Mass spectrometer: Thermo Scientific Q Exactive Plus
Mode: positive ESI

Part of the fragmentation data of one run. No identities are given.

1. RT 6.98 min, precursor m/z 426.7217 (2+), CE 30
66.155;8,70.066;23,70.607;11,72.081;10,74.061;100,84.045;15,86.097;19,97.425;10,130.066;8,131.082;34,132.081;21,141.066;10,159.077;49,159.092;92,170.060;26,174.779;9,180.842;9,182.080;10,191.091;10,197.104;28,214.130;11,216.114;12,218.504;9,266.385;10,271.144;10,339.175;14,340.984;10,345.156;13,347.688;30,426.719;43,508.285;41,509.284;16,694.366;34,745.096;9,751.387;20,771.622;12

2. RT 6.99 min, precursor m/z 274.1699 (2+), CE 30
58.042;13,67.813;5,67.817;21,73.029;30,80.055;19,87.044;7,89.060;100,97.426;11,102.068;17,124.081;7,133.086;45,134.090;5,177.112;11,211.953;4,211.972;4,298.405;4

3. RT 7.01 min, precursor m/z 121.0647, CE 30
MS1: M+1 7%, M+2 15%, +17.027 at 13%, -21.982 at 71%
51.181;13,52.310;14,54.114;13,67.847;100,67.850;31,68.474;15,75.014;14,92.243;14,94.525;12,97.422;47,114.211;14

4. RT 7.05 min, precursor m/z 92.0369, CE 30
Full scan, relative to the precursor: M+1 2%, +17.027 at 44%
52.019;48,69.907;35,69.992;40,89.002;100

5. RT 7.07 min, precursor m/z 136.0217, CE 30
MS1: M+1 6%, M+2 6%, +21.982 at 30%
59.461;32,64.565;27,70.760;40,97.422;44,136.022;100

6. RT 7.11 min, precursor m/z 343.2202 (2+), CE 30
59.050;4,68.022;7,68.026;14,73.029;7,85.029;4,86.097;17,87.044;100,89.060;54,95.086;4,97.421;7,97.427;7,113.060;6,116.071;5,131.071;6,133.086;29,165.091;6,167.070;99,168.074;4,175.096;5,177.055;9,177.113;8,199.181;7,209.081;33,221.139;7,227.174;4,325.703;9,415.256;4,459.281;9

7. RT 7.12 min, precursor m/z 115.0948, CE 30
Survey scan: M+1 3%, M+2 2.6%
62.872;93,74.342;87,85.764;100,90.480;97

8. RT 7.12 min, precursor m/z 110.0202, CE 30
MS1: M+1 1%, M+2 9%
63.383;91,101.661;100

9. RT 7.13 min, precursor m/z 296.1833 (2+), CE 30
58.042;7,59.050;4,73.029;25,80.055;18,87.044;7,89.060;100,90.063;4,102.068;9,124.081;9,133.086;51,155.099;4,177.112;12

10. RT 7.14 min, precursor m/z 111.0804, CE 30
52.267;33,68.528;100,68.532;86,70.179;33,86.800;36,90.868;39,90.938;38,97.425;88,102.784;34

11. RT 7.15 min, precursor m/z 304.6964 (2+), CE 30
73.029;19,80.055;12,87.044;7,89.060;100,102.067;14,124.081;5,133.086;41,155.099;6,177.112;22,199.125;4,221.139;6

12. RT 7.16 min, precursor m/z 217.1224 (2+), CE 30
55.055;7,57.070;6,58.996;53,60.082;17,67.055;7,68.426;10,69.070;10,76.022;7,81.070;22,85.029;100,86.990;52,87.044;6,95.049;4,105.001;26,109.065;15,109.101;14,122.026;4,133.101;4,135.589;4,144.102;5,162.112;39,244.154;5,256.153;7,258.171;8,270.170;15,312.217;50,313.219;9

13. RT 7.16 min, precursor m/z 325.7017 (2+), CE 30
58.042;4,59.050;27,73.029;18,80.055;7,87.044;100,89.060;83,98.984;22,101.060;17,102.068;5,113.060;8,113.657;4,117.091;6,124.081;4,131.070;10,133.086;47,134.089;4,145.049;5,174.992;6,177.112;11,197.092;4,199.127;4

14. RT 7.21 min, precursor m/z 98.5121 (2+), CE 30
53.039;6,55.055;13,55.664;5,57.034;6,57.935;10,60.537;5,69.832;10,70.066;10,71.050;7,72.437;5,72.937;9,75.501;5,75.969;5,78.835;5,79.055;27,81.070;100,87.004;20,100.969;6,113.964;20,117.852;5,131.975;8

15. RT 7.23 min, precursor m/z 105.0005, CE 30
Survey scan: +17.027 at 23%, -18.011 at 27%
64.098;27,93.406;30,97.422;100,101.354;30

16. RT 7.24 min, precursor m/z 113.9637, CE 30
68.486;100,97.420;51,97.426;70,99.621;38

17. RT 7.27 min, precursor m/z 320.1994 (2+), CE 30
59.050;7,65.114;5,67.972;41,73.029;10,76.506;6,87.044;41,89.060;100,97.422;16,102.068;6,103.039;45,103.075;6,107.070;7,109.057;15,127.430;5,131.070;14,133.086;65,140.076;7,147.065;10,153.084;11,162.089;5,173.783;6,177.112;31,184.102;11,192.945;5,199.126;6,201.661;5,206.115;14,228.129;7,235.119;6,272.757;5,294.169;7,303.173;22,374.118;6

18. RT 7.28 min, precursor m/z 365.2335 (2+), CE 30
59.050;6,69.103;7,70.066;5,73.029;12,73.065;5,80.055;5,87.044;100,88.048;4,89.060;56,102.068;5,124.081;5,131.070;7,133.086;30,175.097;5,177.112;10,207.113;9,221.139;6,250.657;4,347.715;17,348.216;6

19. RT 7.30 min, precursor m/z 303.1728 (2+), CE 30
59.050;11,73.029;20,80.055;7,87.044;49,89.060;100,90.063;5,102.068;9,103.039;36,103.075;5,109.057;14,124.075;7,129.055;7,131.070;9,133.086;46,147.065;6,155.098;5,162.089;6,177.113;13,180.102;39,191.092;5,235.117;7

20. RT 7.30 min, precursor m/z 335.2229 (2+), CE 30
58.042;5,73.029;16,80.055;14,87.044;7,89.060;100,102.068;9,120.081;6,124.081;6,133.086;48,155.099;5,177.113;21,199.125;8,221.139;11,318.196;28,318.698;8,459.281;4

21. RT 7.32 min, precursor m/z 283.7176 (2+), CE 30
68.461;6,68.465;6,69.070;5,82.065;9,83.086;4,84.081;10,89.060;22,96.081;9,97.427;6,113.108;6,114.091;100,115.095;4,133.086;9,209.165;7,226.191;4,228.160;6,237.197;5,239.149;5,274.712;8,283.718;7,322.248;4,453.342;8

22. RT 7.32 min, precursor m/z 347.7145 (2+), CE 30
59.050;7,73.029;11,80.055;7,87.044;100,89.060;62,102.068;5,107.070;5,113.060;7,131.070;8,133.086;35,177.112;11,199.125;6,221.138;4

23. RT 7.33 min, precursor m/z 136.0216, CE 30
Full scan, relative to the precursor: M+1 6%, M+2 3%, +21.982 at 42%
97.424;100,136.022;34

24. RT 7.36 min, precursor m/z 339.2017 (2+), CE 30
58.042;6,59.050;15,70.965;4,73.029;21,78.150;4,80.055;12,80.242;4,84.763;5,87.044;100,89.060;56,101.060;35,102.068;7,114.491;4,124.081;9,131.070;14,133.086;37,155.099;5,177.055;26,177.112;13,237.250;5,259.702;5,308.890;5,441.002;5

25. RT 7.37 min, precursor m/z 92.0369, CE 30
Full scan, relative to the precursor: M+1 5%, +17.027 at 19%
52.019;89,72.968;63,89.002;100

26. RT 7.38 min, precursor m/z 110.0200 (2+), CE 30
54.576;14,57.159;12,58.602;12,61.356;13,63.491;11,65.231;14,67.931;100,87.240;12,93.586;13,97.425;41

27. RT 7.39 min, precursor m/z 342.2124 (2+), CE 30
59.050;31,70.065;7,73.029;7,80.055;4,87.044;65,89.060;100,102.068;8,103.039;44,103.075;10,109.057;9,129.054;5,131.070;16,133.086;54,136.931;4,147.066;5,151.097;9,153.083;6,175.096;8,177.112;17,191.091;5,197.110;6,199.125;9,221.138;8,223.844;5,232.360;5,240.260;5,280.108;7,294.170;5,296.102;5,296.678;5,311.127;7,316.181;44,316.683;10,325.186;10,325.223;13,447.324;4

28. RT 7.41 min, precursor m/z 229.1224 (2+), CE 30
50.066;13,57.675;11,60.081;38,64.557;11,67.055;15,69.879;14,70.066;14,81.070;46,85.029;100,93.070;14,94.078;12,97.423;16,104.020;13,104.718;11,116.071;15,133.065;13,133.101;19,139.910;12,144.102;18,147.589;56,162.113;46,168.613;39,184.100;13

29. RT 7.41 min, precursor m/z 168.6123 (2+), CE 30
60.081;27,69.992;17,78.705;11,79.055;21,80.861;13,81.070;64,81.715;14,85.028;100,93.070;21,95.086;14,97.426;14,109.065;47,113.060;19,116.966;31,123.080;14,123.117;15,133.101;40,136.732;11,144.102;17,150.205;12,162.112;21,164.058;13,205.891;12,250.792;13,324.631;14

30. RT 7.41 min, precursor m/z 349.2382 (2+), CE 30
73.029;12,80.055;8,86.096;9,87.044;18,89.060;100,90.063;5,102.068;6,120.080;8,133.086;57,157.134;9,177.112;22,185.128;6,199.125;5,221.138;7,635.390;7
